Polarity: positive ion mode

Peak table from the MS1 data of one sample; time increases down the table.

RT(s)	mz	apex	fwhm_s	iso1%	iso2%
975	393.313	4.6e1	5	-	-
975	382.334	4.0e1	6	-	-
976	542.443	1.2e2	38	-	-
976	544.472	9.0e1	32	-	-
976	449.385	8.5e1	3	-	-
976	597.501	7.2e1	3	-	-
976	102.082	6.9e1	4	-	-
976	182.970	5.9e1	9	-	-
976	389.294	4.1e1	4	-	-
976	398.375	3.9e1	4	-	-
976	730.579	3.5e1	4	-	-
976	618.593	1.2e2	16	-	-
976	702.548	1.1e2	21	62	-
976	603.547	9.3e1	4	-	-
976	511.494	7.7e1	11	-	-
976	409.357	6.2e1	15	-	-
976	365.288	5.2e1	15	-	-
976	322.296	4.3e1	12	-	-
976	728.570	4.2e1	6	-	-
977	466.429	9.0e1	7	-	-
977	463.394	9.0e1	8	-	-
977	555.566	6.0e1	15	-	-
977	419.331	5.2e1	7	-	-
977	398.367	5.1e1	5	-	-
977	672.647	4.4e1	6	-	-
977	381.326	3.9e1	8	-	-
977	182.192	3.3e1	5	-	-
977	452.401	1.1e2	4	-	-
977	601.513	9.9e1	8	-	-
977	582.592	9.8e1	16	-	-
977	642.216	8.0e1	5	-	-
977	504.442	7.9e1	11	-	-
977	488.407	7.3e1	5	-	-
977	368.312	6.3e1	12	-	-
977	457.358	5.3e1	5	-	-
977	527.547	5.0e1	5	-	-
977	371.104	4.5e1	7	-	-
977	541.556	4.0e1	2	-	-
977	733.570	3.3e1	5	-	-
978	379.305	1.1e2	18	-	-
978	630.200	9.4e1	4	42	-
978	380.327	9.0e1	11	-	-
978	596.606	7.8e1	4	-	-
978	585.493	7.7e1	5	-	-
978	408.361	7.4e1	14	-	-
978	533.377	6.6e1	4	-	-
978	273.170	6.6e1	3	-	-
978	671.562	6.3e1	5	-	-
978	742.621	5.1e1	7	-	-
978	470.469	4.5e1	6	-	-
978	480.443	1.1e2	11	-	-
978	335.280	1.1e2	23	-	-
978	587.503	9.8e1	8	-	-
978	630.592	9.4e1	15	44	-
978	495.459	8.5e1	18	-	-
978	527.428	8.4e1	4	-	-
978	475.398	8.3e1	13	-	-
978	607.591	7.2e1	3	-	-
978	371.285	6.1e1	8	-	-
978	596.508	5.1e1	10	-	-
978	633.164	4.5e1	3	-	-
978	611.179	3.2e1	4	-	-
978	1013.717	2.9e1	5	-	-
979	553.550	1.0e2	9	-	-
979	540.539	9.9e1	3	-	-
979	581.573	9.3e1	5	-	-
979	598.519	9.1e1	3	-	-
979	599.508	8.5e1	4	-	-
979	523.496	8.3e1	5	-	-
979	453.403	7.8e1	6	-	-
979	624.638	6.8e1	4	-	-
979	146.984	6.6e1	6	-	-
979	497.481	6.5e1	5	-	-
979	627.532	6.1e1	3	-	-
979	460.376	5.6e1	7	-	-
979	355.299	5.0e1	6	-	-
979	663.465	4.8e1	5	-	-
979	349.287	4.4e1	9	-	-
979	704.699	4.0e1	8	-	-
979	395.350	3.3e1	4	-	-
979	577.536	9.8e1	5	-	-
979	571.477	9.8e1	8	-	-
979	477.409	9.2e1	27	-	-
979	499.403	8.8e1	7	-	-
979	719.424	4.7e1	5	-	-
979	102.092	4.5e1	4	-	-
979	751.533	4.1e1	4	-	-
979	651.663	3.8e1	9	-	-
979	711.583	3.7e1	4	-	-
980	588.537	1.1e2	5	-	-
980	425.379	9.8e1	15	-	-
980	616.470	8.9e1	20	-	-
980	660.633	7.4e1	7	-	-
980	462.398	7.1e1	4	-	-
980	427.400	6.1e1	5	-	-
980	696.611	4.8e1	5	-	-
980	402.293	4.8e1	11	-	-
980	610.188	4.8e1	7	-	-
980	327.255	3.6e1	4	-	-
980	597.618	3.4e1	8	-	-
980	678.260	3.1e1	6	-	-
980	491.410	1.1e2	6	-	-
980	549.506	1.0e2	4	-	-
980	554.567	1.0e2	4	-	-
980	648.635	9.2e1	20	-	-
980	507.458	9.1e1	6	-	-
980	464.418	8.5e1	6	-	-
980	443.338	8.3e1	19	-	-
980	969.692	6.9e1	3	-	-
980	644.502	6.3e1	5	-	-
980	716.558	4.3e1	3	-	-
981	559.482	8.4e1	4	-	-
981	684.589	7.6e1	5	-	-
981	429.319	7.0e1	9	-	-
981	609.616	6.2e1	7	-	-
981	389.291	3.9e1	7	-	-
981	447.364	9.9e1	16	-	-
981	636.643	8.8e1	9	-	-
981	609.309	7.9e1	5	-	-
981	398.365	5.1e1	3	-	-
981	690.679	4.9e1	8	-	-
981	965.738	4.5e1	6	-	-
981	395.339	3.8e1	3	-	-
981	341.278	3.1e1	5	-	-
982	596.597	9.4e1	3	-	-
982	518.462	8.9e1	3	-	-
982	503.423	8.0e1	5	-	-
982	569.472	7.6e1	6	-	-
982	501.405	7.2e1	3	-	-
982	698.614	7.2e1	6	-	-
982	415.303	6.6e1	5	-	-
982	434.372	5.7e1	4	-	-
982	444.344	5.6e1	7	-	-
982	674.493	4.2e1	4	-	-
982	697.596	4.1e1	3	-	-
982	243.886	3.0e1	6	-	-
982	423.358	1.1e2	16	-	-
982	925.649	1.0e2	6	-	-
982	587.493	1.0e2	6	-	-
982	558.489	9.7e1	5	-	-
982	629.541	9.1e1	4	-	-
982	435.367	8.5e1	13	-	-
982	517.444	8.1e1	5	-	-
982	217.106	6.2e1	24	-	-
982	474.387	5.5e1	7	-	-
982	413.371	5.0e1	4	-	-
982	382.342	4.4e1	5	-	-
982	717.573	4.3e1	4	-	-
983	588.551	1.1e2	3	-	-
983	479.426	9.8e1	24	-	-
983	469.363	8.9e1	4	-	-
983	477.414	8.1e1	6	-	-
983	422.372	7.8e1	4	-	-
983	541.450	7.7e1	8	-	-
983	540.550	7.6e1	5	-	-
983	650.656	7.0e1	10	-	-
983	926.665	6.2e1	8	-	-
983	640.574	5.7e1	4	-	-
983	660.646	5.2e1	4	-	-
983	392.319	5.0e1	7	-	-
983	370.337	3.2e1	4	-	-
983	542.438	1.2e2	7	-	-
983	613.522	7.9e1	10	-	-
983	921.703	6.3e1	7	-	-
983	368.311	6.1e1	4	-	-
983	934.714	6.0e1	5	-	-
983	707.513	5.4e1	6	-	-
983	575.421	5.3e1	3	-	-
983	472.368	4.9e1	8	-	-
983	679.446	4.1e1	4	-	-
983	403.297	4.1e1	5	-	-
983	684.220	3.3e1	5	-	-
983	537.408	3.2e1	5	-	-
984	441.361	1.1e2	10	-	-
984	452.408	1.1e2	18	-	-
984	394.342	7.5e1	5	-	-
984	662.650	7.3e1	10	-	-
984	367.312	7.2e1	4	-	-
984	426.398	7.0e1	31	-	-
984	471.373	5.7e1	5	-	-
984	420.361	5.3e1	9	-	-
984	483.375	4.8e1	5	-	-
984	878.677	4.5e1	4	-	-
984	642.561	1.1e2	6	-	-
984	523.487	1.0e2	4	-	-
984	521.471	9.2e1	6	-	-
984	481.448	7.6e1	10	-	-
984	553.551	7.2e1	9	-	-
984	469.448	4.9e1	6	-	-
984	358.260	3.6e1	10	-	-
984	140.998	3.4e1	8	-	-
984	182.191	3.3e1	7	-	-
985	478.431	8.9e1	21	-	-
985	448.385	7.5e1	20	-	-
985	439.394	7.5e1	29	-	-
985	476.413	7.2e1	5	-	-
985	561.515	6.9e1	3	-	-
985	419.351	5.2e1	4	-	-
985	402.300	4.6e1	7	-	-
985	674.662	4.4e1	7	-	-
985	727.619	3.9e1	5	-	-
985	519.457	9.9e1	10	-	-
985	437.384	9.2e1	5	-	-
985	477.408	8.5e1	5	-	-
985	639.539	7.3e1	5	-	-
985	433.350	6.6e1	12	-	-
985	630.595	6.3e1	4	-	-
985	412.381	6.0e1	8	-	-
985	389.284	5.0e1	25	-	-
985	384.356	4.2e1	11	-	-
986	455.384	1.1e2	5	-	-
986	461.381	9.8e1	36	-	-
986	559.487	9.2e1	10	-	-
986	491.433	7.4e1	4	-	-
986	540.440	6.6e1	7	-	-
986	897.598	6.1e1	5	50	-
986	409.362	6.0e1	5	-	-
986	834.639	5.7e1	6	-	-
986	890.689	5.6e1	8	66	-
986	393.322	5.6e1	11	-	-
986	427.387	4.5e1	3	-	-
986	725.611	4.1e1	9	-	-
986	195.126	3.9e1	25	-	-
986	494.462	9.6e1	6	-	-
986	273.166	7.2e1	8	-	-
986	654.592	6.3e1	8	-	-
986	747.579	5.7e1	3	-	-
987	533.477	9.6e1	5	-	-
987	146.983	8.3e1	36	-	-
987	698.615	7.7e1	4	-	-
987	853.580	6.4e1	4	-	-
987	652.566	4.9e1	4	-	-
987	370.340	3.4e1	4	-	-
987	574.532	1.0e2	7	-	-
987	646.624	9.4e1	16	-	-
987	527.433	9.2e1	5	-	-
987	423.362	9.0e1	6	-	-
987	507.464	9.0e1	6	-	-
987	523.495	8.9e1	4	-	-
987	616.581	8.0e1	7	-	-
987	846.666	7.6e1	4	-	-
987	701.589	7.3e1	4	-	-
987	555.460	6.7e1	4	-	-
987	502.420	6.5e1	5	-	-
987	617.579	5.4e1	4	-	-
987	697.577	4.8e1	7	-	-
987	369.319	4.6e1	7	-	-
987	431.337	4.2e1	9	-	-
987	729.589	4.0e1	5	-	-
987	672.648	3.5e1	3	-	-
988	551.524	1.2e2	13	-	-
988	537.505	1.1e2	10	-	-
988	513.417	9.6e1	12	-	-
988	380.323	9.2e1	3	-	-
988	616.471	9.2e1	10	-	-
988	422.373	9.1e1	14	-	-
988	408.360	9.1e1	10	-	-
988	519.464	8.6e1	4	-	-
988	394.350	7.1e1	4	-	-
988	377.307	7.1e1	9	-	-
988	354.294	5.7e1	7	-	-
988	583.598	5.6e1	5	-	-
988	688.668	5.3e1	9	-	-
988	381.329	5.1e1	10	-	-
988	398.374	5.1e1	7	-	-
988	704.703	4.5e1	5	-	-
988	403.303	4.3e1	7	-	-
988	598.510	8.4e1	5	-	-
988	407.339	4.6e1	12	-	-
988	353.293	4.2e1	4	-	-
988	470.373	3.7e1	5	-	-
988	610.196	3.7e1	7	-	-
989	520.483	9.5e1	23	-	-
989	503.432	8.0e1	11	-	-
989	802.627	8.0e1	8	60	47
989	712.624	6.0e1	6	-	-
989	624.642	5.6e1	3	-	-
989	747.592	5.5e1	8	-	-
989	471.365	5.4e1	7	-	-
989	500.413	4.6e1	3	-	-
989	816.621	3.8e1	4	-	-
989	195.123	3.5e1	12	-	-
989	620.612	1.0e2	5	-	-
989	579.557	9.2e1	3	-	-
989	588.549	8.9e1	4	-	-
989	518.463	8.5e1	9	-	-
989	425.381	8.3e1	3	-	-
989	517.446	7.8e1	5	-	-
989	547.496	7.6e1	5	-	-
989	499.398	7.5e1	14	-	-
989	539.531	6.9e1	9	-	-
989	476.420	6.5e1	4	-	-
989	655.552	6.5e1	6	-	-
989	412.387	5.7e1	10	-	-
989	676.669	5.5e1	7	-	-
989	112.088	3.7e1	16	-	-
989	472.392	3.6e1	5	-	-
989	741.620	3.5e1	3	-	-
989	338.341	3.1e1	6	-	-
990	366.318	1.0e2	9	-	-
990	455.383	9.2e1	6	-	-
990	670.582	8.7e1	8	-	-
990	521.479	8.6e1	5	-	-
990	473.370	8.4e1	23	-	-
990	411.362	8.1e1	12	-	-
990	672.548	7.8e1	4	-	-
990	640.558	6.9e1	3	-	-
990	663.484	5.4e1	6	-	-
990	595.493	5.2e1	6	-	-
990	582.487	5.0e1	4	-	-
990	760.589	4.6e1	13	-	-
990	491.426	9.6e1	5	-	-
990	684.594	9.0e1	3	-	-
990	492.442	8.5e1	9	-	-
990	503.416	8.2e1	4	-	-
990	415.307	7.4e1	18	-	-
990	397.342	7.0e1	25	-	-
990	664.672	6.3e1	7	-	-
990	434.367	5.9e1	4	-	-
990	393.315	5.9e1	3	-	-
991	615.506	1.2e2	3	-	-
991	563.525	9.5e1	7	-	-
991	540.550	8.5e1	16	-	-
991	765.526	7.6e1	5	-	-
991	660.633	7.0e1	8	-	-
991	540.442	6.5e1	3	-	-
991	429.324	6.2e1	6	-	-
991	516.442	5.3e1	4	-	-
991	433.350	5.3e1	11	-	-
991	409.354	4.6e1	7	-	-
991	398.368	4.6e1	8	-	-
991	359.243	3.6e1	5	-	-
991	531.459	1.0e2	5	-	-
991	758.605	7.5e1	5	71	-
991	490.437	6.5e1	3	-	-
991	434.375	5.8e1	10	-	-
991	678.671	5.3e1	4	-	-
992	522.501	1.1e2	7	-	-
992	560.508	9.5e1	6	-	-
992	313.239	6.1e1	9	-	-
992	747.566	6.1e1	4	-	-
992	690.686	5.3e1	5	-	-
992	695.560	4.3e1	4	-	-
992	714.590	1.2e2	9	-	-
992	510.500	1.1e2	6	-	-
992	465.406	1.0e2	6	-	-
992	515.418	8.0e1	11	-	-
992	504.449	7.1e1	8	-	-
992	751.537	6.6e1	10	-	-
992	322.291	3.3e1	4	-	-
992	517.370	3.3e1	3	-	-
993	508.483	9.6e1	8	-	-
993	449.382	9.6e1	19	-	-
993	546.500	9.0e1	6	-	-
993	495.453	8.3e1	10	-	-
993	422.367	8.2e1	4	-	-
993	583.481	6.8e1	5	-	-
993	603.572	6.8e1	5	-	-
993	421.348	6.4e1	9	-	-
993	514.427	4.9e1	5	-	-
993	405.324	3.8e1	8	-	-
993	425.374	9.7e1	18	-	-
993	714.575	9.5e1	6	72	-
993	671.557	8.4e1	8	-	-
993	585.494	8.0e1	13	-	-
993	463.389	7.5e1	4	-	-
993	488.404	7.1e1	14	-	-
993	728.602	6.4e1	7	-	-
993	474.400	5.8e1	6	-	-
993	370.337	3.7e1	3	-	-
994	366.323	8.8e1	13	-	-
994	492.447	8.5e1	9	-	-
994	507.451	8.2e1	4	-	-
994	625.535	7.7e1	4	-	-
994	291.252	5.5e1	17	-	-
994	352.293	5.0e1	3	-	-
994	355.290	4.6e1	5	-	-
994	427.397	4.3e1	5	-	-
994	532.469	9.2e1	3	-	-
994	541.456	7.3e1	4	-	-
994	721.497	6.8e1	8	-	-
994	313.233	6.4e1	3	-	-
994	411.368	5.8e1	3	-	-
994	653.546	5.4e1	4	-	-
994	413.280	4.5e1	5	-	-
995	335.279	1.1e2	13	-	-
995	626.543	1.0e2	3	-	-
995	735.460	9.6e1	5	-	-
995	478.428	8.4e1	6	-	-
995	630.488	6.9e1	8	-	-
995	699.590	6.6e1	9	-	-
995	688.531	6.3e1	5	-	-
995	511.503	5.4e1	5	-	-
995	458.363	4.3e1	6	-	-
995	679.452	3.8e1	6	-	-
995	358.267	3.7e1	6	-	-
995	670.573	1.1e2	11	-	-
995	664.662	7.1e1	4	-	-
995	672.536	6.8e1	10	-	-
995	489.413	6.6e1	3	-	-
